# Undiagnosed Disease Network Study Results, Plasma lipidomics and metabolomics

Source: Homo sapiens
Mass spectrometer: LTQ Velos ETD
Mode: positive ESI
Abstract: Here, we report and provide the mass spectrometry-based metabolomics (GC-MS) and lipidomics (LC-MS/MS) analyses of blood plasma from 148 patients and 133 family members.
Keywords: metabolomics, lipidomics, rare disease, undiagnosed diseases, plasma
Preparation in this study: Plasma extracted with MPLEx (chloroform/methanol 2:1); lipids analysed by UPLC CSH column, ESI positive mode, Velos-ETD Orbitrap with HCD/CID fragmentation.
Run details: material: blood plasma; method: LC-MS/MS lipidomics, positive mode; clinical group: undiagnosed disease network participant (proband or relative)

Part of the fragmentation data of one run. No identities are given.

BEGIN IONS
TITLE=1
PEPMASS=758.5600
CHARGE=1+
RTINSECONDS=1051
699.5710 2
186.0420 8
185.0057 23
184.0610 100
END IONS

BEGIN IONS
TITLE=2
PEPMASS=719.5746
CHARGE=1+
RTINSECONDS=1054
701.6432 16
595.5352 12
185.0664 1
184.0648 100
END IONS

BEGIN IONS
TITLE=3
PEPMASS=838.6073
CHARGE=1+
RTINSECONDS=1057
820.7504 11
808.7476 5
803.7170 6
780.7347 42
779.6472 18
778.7045 42
775.5817 7
679.6138 6
653.6429 100
502.4154 8
500.2005 8
478.3719 7
476.4388 6
341.2822 6
END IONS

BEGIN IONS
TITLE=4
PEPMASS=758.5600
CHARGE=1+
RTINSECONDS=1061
186.0810 8
185.0365 24
184.0647 100
END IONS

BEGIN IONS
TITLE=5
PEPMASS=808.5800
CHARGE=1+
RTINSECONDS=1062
749.5605 5
748.5496 27
747.5245 5
624.5796 2
523.4043 1
186.0465 2
185.0403 16
184.0336 100
END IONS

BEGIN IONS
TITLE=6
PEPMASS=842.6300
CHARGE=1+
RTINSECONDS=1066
825.6099 9
824.6790 7
807.6174 4
806.6235 10
805.6885 32
804.6362 100
784.7375 41
783.6043 30
782.7364 19
756.6548 4
659.5097 11
600.4200 13
502.4310 7
464.2880 13
END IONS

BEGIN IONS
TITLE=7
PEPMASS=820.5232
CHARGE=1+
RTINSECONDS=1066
820.5196 21
761.4501 48
637.4613 3
599.5035 17
542.2919 4
483.2194 1
319.1945 6
263.2363 1
198.0891 2
186.0767 2
185.0769 4
184.0734 32
162.9557 100
124.9997 1
END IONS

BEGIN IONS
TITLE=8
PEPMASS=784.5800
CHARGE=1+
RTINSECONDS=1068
784.5788 2
521.3879 1
186.0516 4
185.0354 17
184.1187 100
END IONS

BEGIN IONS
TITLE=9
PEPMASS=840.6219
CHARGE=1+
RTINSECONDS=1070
823.8087 9
823.1583 5
822.2250 4
808.5658 4
805.5639 5
804.7703 4
783.5049 4
782.6380 100
781.5150 79
780.8735 6
695.3365 3
657.5812 9
655.8364 7
502.4650 6
END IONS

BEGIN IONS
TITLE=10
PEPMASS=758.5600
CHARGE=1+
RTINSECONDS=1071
699.5721 1
634.6063 2
502.9919 2
186.0312 7
185.0327 24
184.0217 100
END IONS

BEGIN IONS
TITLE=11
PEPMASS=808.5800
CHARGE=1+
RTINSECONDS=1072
749.5074 10
748.5001 24
747.5759 4
624.5437 2
186.0163 3
185.0327 18
183.9720 100
END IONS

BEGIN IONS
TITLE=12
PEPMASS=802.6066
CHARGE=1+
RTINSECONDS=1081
683.4504 24
682.4468 14
619.4667 54
597.4795 10
521.5286 6
468.7491 6
445.2242 25
444.2187 45
386.2475 6
317.2191 6
312.1364 6
185.0774 8
184.0735 100
146.9816 22
END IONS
